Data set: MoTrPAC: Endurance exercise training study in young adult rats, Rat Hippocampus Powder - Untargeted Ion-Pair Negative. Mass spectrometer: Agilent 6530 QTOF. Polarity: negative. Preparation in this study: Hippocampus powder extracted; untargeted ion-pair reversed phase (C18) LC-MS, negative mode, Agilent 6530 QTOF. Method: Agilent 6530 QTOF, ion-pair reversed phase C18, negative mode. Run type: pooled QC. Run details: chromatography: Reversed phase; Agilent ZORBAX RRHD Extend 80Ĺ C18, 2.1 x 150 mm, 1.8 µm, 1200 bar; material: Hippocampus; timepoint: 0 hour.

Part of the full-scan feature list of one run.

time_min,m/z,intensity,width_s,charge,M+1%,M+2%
9.23,1076.153,2.2e3,5,-,-,-
9.23,1054.171,2.1e3,4,-,-,-
9.23,210.029,2.1e3,5,-,-,-
9.23,1001.147,1.6e3,4,-,-,-
9.23,909.082,1.5e3,4,-,-,-
9.23,664.170,1.2e3,6,-,-,-
9.25,421.064,5.3e3,5,-,-,-
9.25,557.092,4.6e3,6,-,-,-
9.25,654.082,4.5e3,5,-,-,-
9.25,443.046,3.5e3,6,-,-,-
9.25,415.113,2.8e3,6,-,-,-
9.25,676.064,2.8e3,5,-,-,-
9.25,264.073,2.1e3,5,-,-,-
9.25,718.146,2.0e3,6,-,-,-
9.25,888.123,1.8e3,7,1,59,-
9.25,1099.157,1.4e3,5,-,-,-
9.27,1079.176,4.4e3,4,1,36,-
9.27,1035.212,4.2e3,5,1,44,-
9.27,378.099,1.8e3,5,-,-,-
9.27,790.110,1.6e3,6,-,-,-
9.27,579.074,1.5e3,5,-,-,-
9.27,437.140,1.4e3,5,-,-,-
9.27,867.154,1.3e3,7,-,-,-
9.28,61.989,4.5e3,6,-,-,-
9.28,868.139,3.4e3,5,1,33,-
9.28,720.104,1.9e3,4,-,-,-
9.28,322.045,1.9e3,7,-,-,-
9.28,717.125,1.8e3,5,-,-,-
9.28,276.074,1.4e3,4,-,-,-
9.30,859.068,2.7e3,4,1,48,-
9.30,960.203,1.9e3,7,-,-,-
9.30,364.083,1.3e3,4,-,-,-
9.32,689.048,5.5e3,4,-,-,-
9.32,798.067,3.9e3,5,1,31,-
9.32,820.047,2.1e3,4,-,-,-
9.32,713.176,2.0e3,5,-,-,-
9.32,951.131,1.9e3,7,-,-,-
9.32,346.127,1.7e3,5,-,-,-
9.33,599.194,5.5e3,6,1,31,-
9.33,1179.195,5.2e3,5,1,54,19
